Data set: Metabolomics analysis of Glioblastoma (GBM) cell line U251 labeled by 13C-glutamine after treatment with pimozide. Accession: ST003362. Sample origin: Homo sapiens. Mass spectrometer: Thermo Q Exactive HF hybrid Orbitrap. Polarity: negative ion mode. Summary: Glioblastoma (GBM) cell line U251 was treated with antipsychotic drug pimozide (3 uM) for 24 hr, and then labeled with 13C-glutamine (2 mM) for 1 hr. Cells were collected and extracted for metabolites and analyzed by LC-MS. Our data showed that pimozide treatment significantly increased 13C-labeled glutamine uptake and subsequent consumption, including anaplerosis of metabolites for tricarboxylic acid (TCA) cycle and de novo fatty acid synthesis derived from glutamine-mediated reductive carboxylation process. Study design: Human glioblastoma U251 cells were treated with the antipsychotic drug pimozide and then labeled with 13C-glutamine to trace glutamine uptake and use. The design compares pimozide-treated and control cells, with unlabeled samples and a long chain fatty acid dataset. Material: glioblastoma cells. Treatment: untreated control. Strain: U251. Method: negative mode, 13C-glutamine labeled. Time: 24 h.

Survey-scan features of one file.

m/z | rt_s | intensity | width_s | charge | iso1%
65.998 | 61 | 2.1e5 | 1 | - | -
128.878 | 62 | 1.4e6 | 1 | - | -
134.047 | 62 | 4.3e5 | 1 | - | -
170.871 | 62 | 1.2e6 | 1 | - | -
225.061 | 62 | 8.2e5 | 1 | - | -
172.868 | 62 | 7.7e5 | 1 | - | -
296.890 | 62 | 4.2e5 | 1 | - | -
116.972 | 62 | 4.1e5 | 1 | - | -
304.832 | 62 | 3.8e5 | 1 | - | -
275.951 | 62 | 3.4e5 | 1 | - | -
120.928 | 62 | 3.2e5 | 1 | - | -
218.066 | 62 | 3.1e5 | 1 | - | -
164.909 | 62 | 3.1e5 | 1 | - | -
138.921 | 62 | 2.1e5 | 1 | - | -
298.887 | 62 | 1.9e5 | 1 | - | -
119.947 | 62 | 1.5e6 | 2 | - | -
228.902 | 62 | 1.3e6 | 1 | - | -
292.806 | 62 | 1.3e6 | 1 | - | -
346.816 | 62 | 1.1e6 | 1 | - | -
296.800 | 62 | 1.1e6 | 1 | - | -
236.866 | 62 | 1.0e6 | 2 | - | -
282.823 | 62 | 8.8e5 | 1 | - | -
118.931 | 62 | 8.5e5 | 1 | - | -
230.900 | 62 | 8.3e5 | 1 | - | -
404.775 | 62 | 7.9e5 | 1 | - | -
344.820 | 62 | 7.7e5 | 1 | - | -
164.957 | 62 | 7.5e5 | 1 | - | -
290.855 | 62 | 6.7e5 | 1 | - | -
222.915 | 62 | 6.7e5 | 1 | - | -
170.944 | 62 | 6.6e5 | 1 | - | -
236.845 | 62 | 6.0e5 | 1 | - | -
161.994 | 62 | 5.9e5 | 1 | - | -
348.814 | 62 | 5.9e5 | 1 | - | -
354.758 | 62 | 5.9e5 | 1 | - | -
234.848 | 62 | 5.7e5 | 1 | - | -
462.733 | 62 | 5.4e5 | 1 | - | -
350.765 | 62 | 5.3e5 | 1 | - | -
406.773 | 62 | 4.9e5 | 1 | - | -
412.715 | 62 | 4.8e5 | 1 | - | -
121.944 | 62 | 4.6e5 | 2 | - | -
470.673 | 62 | 4.2e5 | 1 | - | -
402.779 | 62 | 4.1e5 | 1 | - | -
468.675 | 62 | 3.8e5 | 1 | - | -
302.835 | 62 | 3.8e5 | 1 | - | -
338.833 | 62 | 3.7e5 | 1 | - | -
522.690 | 62 | 3.3e5 | 1 | - | -
472.672 | 62 | 3.3e5 | 0 | - | -
362.790 | 62 | 3.2e5 | 1 | - | -
530.654 | 62 | 3.2e5 | 2 | - | -
466.681 | 62 | 3.1e5 | 1 | - | -
340.829 | 62 | 3.0e5 | 1 | - | -
128.892 | 62 | 2.9e5 | 2 | - | -
310.798 | 62 | 2.7e5 | 1 | - | -
520.692 | 62 | 2.6e5 | 1 | - | -
356.845 | 62 | 2.2e5 | 1 | - | -
238.842 | 62 | 2.0e5 | 1 | - | -
212.021 | 62 | 1.7e5 | 2 | - | -
513.803 | 62 | 1.6e5 | 2 | - | -
222.868 | 62 | 1.4e6 | 1 | - | -
396.744 | 62 | 1.3e6 | 1 | - | -
392.751 | 62 | 1.2e6 | 2 | - | -
292.827 | 62 | 8.2e5 | 2 | - | -
510.664 | 62 | 7.9e5 | 1 | - | -
381.913 | 62 | 7.2e5 | 1 | - | -
559.784 | 62 | 5.5e5 | 2 | - | -
570.620 | 62 | 5.1e5 | 1 | - | -
339.928 | 62 | 5.0e5 | 1 | - | -
464.730 | 62 | 4.8e5 | 1 | - | -
586.605 | 62 | 4.3e5 | 1 | - | -
517.798 | 62 | 4.2e5 | 1 | - | -
516.648 | 62 | 3.4e5 | 1 | - | -
617.742 | 62 | 2.5e5 | 2 | - | -
379.741 | 62 | 1.9e5 | 1 | - | -
582.599 | 62 | 1.6e5 | 1 | - | -
452.705 | 63 | 1.5e6 | 1 | - | -
454.702 | 63 | 1.3e6 | 1 | - | -
112.896 | 63 | 1.1e6 | 3 | - | -
512.660 | 63 | 9.4e5 | 1 | - | -
352.762 | 63 | 8.5e5 | 1 | - | -
450.709 | 63 | 8.0e5 | 1 | - | -
340.783 | 63 | 6.7e5 | 1 | - | -
456.698 | 63 | 6.5e5 | 1 | - | -
398.741 | 63 | 6.1e5 | 1 | - | -
514.653 | 63 | 5.9e5 | 1 | - | -
410.719 | 63 | 5.7e5 | 1 | - | -
572.615 | 63 | 5.1e5 | 1 | - | -
812.394 | 63 | 4.6e5 | 1 | - | -
457.841 | 63 | 4.6e5 | 2 | - | -
474.624 | 63 | 4.6e5 | 1 | - | -
644.570 | 63 | 4.5e5 | 1 | - | -
794.424 | 63 | 4.3e5 | 1 | - | -
90.994 | 63 | 4.3e5 | 1 | - | -
354.780 | 63 | 4.3e5 | 2 | - | -
611.569 | 63 | 3.6e5 | 1 | - | -
524.634 | 63 | 3.5e5 | 1 | - | -
356.756 | 63 | 3.0e5 | 1 | - | -
277.948 | 63 | 1.9e5 | 1 | - | -
555.788 | 63 | 1.9e5 | 1 | - | -
619.552 | 63 | 1.7e5 | 1 | - | -
234.869 | 63 | 1.6e6 | 2 | - | -
441.867 | 63 | 1.3e6 | 3 | - | -
410.744 | 63 | 9.8e5 | 2 | - | -
499.826 | 63 | 9.7e5 | 2 | - | -
294.824 | 63 | 9.6e5 | 2 | - | -
352.783 | 63 | 9.5e5 | 2 | - | -
344.778 | 63 | 7.4e5 | 2 | - | -
350.786 | 63 | 7.3e5 | 2 | - | -
594.536 | 63 | 5.6e5 | 2 | - | -
602.584 | 63 | 5.1e5 | 1 | - | -
508.668 | 63 | 4.9e5 | 2 | - | -
678.510 | 63 | 4.8e5 | 2 | - | -
408.745 | 63 | 4.7e5 | 1 | - | -
680.505 | 63 | 4.4e5 | 1 | - | -
718.503 | 63 | 4.1e5 | 1 | - | -
545.622 | 63 | 3.9e5 | 1 | - | -
459.839 | 63 | 3.7e5 | 2 | - | -
551.611 | 63 | 3.4e5 | 1 | - | -
525.629 | 63 | 3.3e5 | 1 | - | -
692.482 | 63 | 3.2e5 | 1 | - | -
296.821 | 63 | 3.1e5 | 2 | - | -
589.574 | 63 | 2.0e5 | 1 | - | -
427.708 | 63 | 2.0e5 | 1 | - | -
604.583 | 63 | 2.0e5 | 1 | - | -
298.798 | 63 | 1.9e5 | 1 | - | -
356.710 | 63 | 1.9e5 | 2 | - | -
163.991 | 63 | 1.7e5 | 1 | - | -
736.470 | 63 | 1.7e5 | 1 | - | -
828.366 | 63 | 1.5e5 | 1 | - | -
574.566 | 63 | 1.2e6 | 2 | - | -
501.823 | 63 | 8.3e5 | 2 | - | -
486.667 | 63 | 5.9e5 | 2 | - | -
542.629 | 63 | 5.4e5 | 2 | - | -
485.666 | 63 | 5.3e5 | 1 | - | -
170.855 | 63 | 5.2e5 | 2 | - | -
426.714 | 63 | 4.9e5 | 1 | - | -
586.612 | 63 | 4.7e5 | 1 | - | -
568.623 | 63 | 4.7e5 | 1 | - | -
515.800 | 63 | 4.6e5 | 2 | - | -
792.427 | 63 | 4.5e5 | 1 | - | -
808.400 | 63 | 4.5e5 | 1 | - | -
660.544 | 63 | 4.4e5 | 2 | - | -
520.648 | 63 | 4.2e5 | 2 | - | -
494.651 | 63 | 3.9e5 | 1 | - | -
230.810 | 63 | 3.9e5 | 2 | - | -
368.757 | 63 | 3.8e5 | 1 | - | -
510.621 | 63 | 3.7e5 | 1 | 1 | 49
493.653 | 63 | 3.5e5 | 1 | - | -
720.500 | 63 | 2.0e5 | 1 | - | -
492.653 | 63 | 1.9e5 | 1 | - | -
590.536 | 63 | 1.9e5 | 1 | - | -
366.759 | 63 | 1.8e5 | 1 | - | -
591.567 | 63 | 1.8e5 | 1 | - | -
662.541 | 63 | 1.8e5 | 1 | - | -
564.585 | 63 | 1.3e6 | 2 | - | -
506.626 | 63 | 1.2e6 | 2 | - | -
448.668 | 63 | 1.1e6 | 2 | - | -
498.638 | 63 | 9.4e5 | 2 | - | -
636.520 | 63 | 8.3e5 | 1 | - | -
526.660 | 63 | 7.4e5 | 1 | - | -
484.671 | 63 | 6.8e5 | 2 | - | -
634.524 | 63 | 6.5e5 | 2 | - | -
412.740 | 63 | 6.4e5 | 2 | - | -
810.397 | 63 | 6.1e5 | 1 | - | -
616.555 | 63 | 5.9e5 | 1 | - | -
592.539 | 63 | 5.3e5 | 2 | - | -
522.641 | 63 | 4.9e5 | 1 | - | -
796.421 | 63 | 4.4e5 | 1 | - | -
581.591 | 63 | 3.9e5 | 1 | - | -
462.691 | 63 | 3.8e5 | 2 | - | -
503.820 | 63 | 3.8e5 | 2 | - | -
478.619 | 63 | 3.6e5 | 1 | - | -
642.571 | 63 | 3.4e5 | 1 | - | -
553.610 | 63 | 3.3e5 | 1 | - | -
552.608 | 63 | 3.1e5 | 1 | - | -
575.756 | 63 | 2.9e5 | 2 | - | -
532.581 | 63 | 2.9e5 | 2 | - | -
615.746 | 63 | 2.9e5 | 1 | - | -
574.611 | 63 | 2.5e5 | 1 | - | -
582.553 | 63 | 1.9e5 | 2 | - | -
734.473 | 63 | 1.6e5 | 1 | - | -
620.548 | 63 | 9.3e5 | 1 | - | -
156.878 | 63 | 8.7e5 | 2 | - | -
618.551 | 63 | 8.4e5 | 2 | - | -
404.733 | 63 | 8.3e5 | 2 | - | -
456.654 | 63 | 7.4e5 | 2 | - | -
439.871 | 63 | 7.2e5 | 2 | - | -
446.717 | 63 | 7.1e5 | 2 | - | -
448.714 | 63 | 6.4e5 | 2 | - | -
504.675 | 63 | 6.3e5 | 2 | - | -
497.830 | 63 | 5.8e5 | 2 | - | -
468.700 | 63 | 5.5e5 | 2 | - | -
622.544 | 63 | 5.4e5 | 1 | - | -
544.626 | 63 | 5.4e5 | 1 | - | -
470.699 | 63 | 5.1e5 | 2 | - | -
566.582 | 63 | 4.9e5 | 1 | - | -
523.630 | 63 | 4.2e5 | 1 | - | -
694.482 | 63 | 4.0e5 | 1 | - | -
632.525 | 63 | 3.9e5 | 1 | - | -
546.623 | 63 | 3.8e5 | 1 | - | -
348.724 | 63 | 3.8e5 | 1 | - | -
